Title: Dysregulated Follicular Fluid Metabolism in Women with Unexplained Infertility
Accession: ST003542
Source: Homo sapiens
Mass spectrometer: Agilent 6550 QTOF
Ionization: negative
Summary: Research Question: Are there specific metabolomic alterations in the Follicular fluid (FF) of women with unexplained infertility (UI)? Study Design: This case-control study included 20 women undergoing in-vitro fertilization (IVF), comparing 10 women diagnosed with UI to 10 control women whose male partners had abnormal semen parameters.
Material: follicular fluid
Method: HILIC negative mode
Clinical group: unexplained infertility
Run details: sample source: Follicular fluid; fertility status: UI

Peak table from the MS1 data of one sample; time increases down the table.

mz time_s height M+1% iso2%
618.288 611 6.8e2 - -
296.999 611 6.4e2 - -
240.992 611 6.4e2 - -
374.989 611 5.5e2 - -
379.005 611 3.6e2 - -
132.971 611 2.3e2 - -
330.921 614 8.8e2 - -
218.994 614 8.4e2 - -
202.995 614 6.0e2 - -
194.048 614 5.4e2 - -
229.145 614 4.4e2 - -
360.994 614 4.0e2 - -
164.998 614 3.9e2 - -
255.026 614 3.8e2 - -
214.996 616 5.8e2 - -
191.018 616 5.6e2 - -
258.982 616 5.1e2 - -
159.845 616 4.4e2 - -
309.172 616 4.2e2 - -
276.933 616 4.1e2 - -
134.993 616 4.0e2 - -
351.127 616 3.8e2 - -
226.995 619 1.0e3 - -
262.994 619 8.7e2 - -
207.027 619 3.9e2 - -
185.006 619 3.7e2 - -
283.264 621 7.8e2 - -
266.099 621 7.1e2 - -
357.084 621 5.0e2 - -
333.019 621 4.5e2 - -
329.006 621 4.5e2 - -
264.990 622 7.5e2 - -
336.999 622 7.1e2 - -
252.993 622 6.4e2 - -
367.008 622 5.2e2 - -
101.025 622 3.7e2 - -
291.006 623 9.2e2 - -
151.006 623 7.7e2 - -
140.995 623 7.4e2 - -
199.966 623 6.0e2 - -
221.117 623 5.4e2 - -
181.838 623 5.3e2 - -
183.029 623 4.1e2 - -
371.016 623 4.0e2 - -
308.995 625 1.0e3 - -
259.921 625 7.8e2 - -
208.986 625 6.5e2 - -
171.020 625 5.6e2 - -
188.998 625 4.5e2 - -
294.992 628 9.8e2 - -
358.991 628 7.5e2 - -
144.992 630 7.5e2 - -
197.000 630 6.9e2 - -
414.992 630 6.4e2 - -
152.997 630 5.6e2 - -
201.836 630 4.3e2 - -
399.003 630 3.8e2 - -
455.009 630 3.5e2 - -
153.018 632 7.5e2 - -
199.970 632 5.7e2 - -
334.995 633 7.8e2 - -
302.989 633 6.1e2 - -
303.009 633 4.9e2 - -
257.070 633 4.3e2 - -
405.018 634 5.3e2 - -
375.001 634 4.1e2 - -
274.990 637 8.0e2 - -
315.003 637 7.2e2 - -
251.128 637 6.9e2 - -
440.106 637 6.7e2 - -
234.994 637 6.3e2 - -
272.938 637 4.7e2 - -
265.849 637 3.9e2 - -
127.040 637 3.2e2 - -
621.305 637 3.1e2 - -
321.009 639 8.3e2 - -
256.998 639 7.6e2 - -
245.094 639 7.1e2 - -
298.999 639 7.1e2 - -
128.010 639 6.9e2 - -
252.988 639 6.8e2 - -
265.149 639 6.4e2 - -
285.040 639 5.0e2 - -
263.854 639 3.9e2 - -
272.997 640 8.2e2 - -
448.061 640 7.9e2 44 -
336.993 640 7.7e2 - -
270.982 640 7.5e2 - -
211.000 640 7.2e2 - -
367.001 640 6.3e2 - -
403.020 640 5.6e2 - -
408.992 640 3.1e2 - -
240.993 643 8.4e2 - -
194.906 643 8.1e2 - -
357.000 643 7.4e2 - -
310.993 643 6.3e2 - -
137.026 643 5.3e2 - -
342.990 643 5.3e2 - -
276.932 644 8.0e2 - -
344.990 644 6.9e2 - -
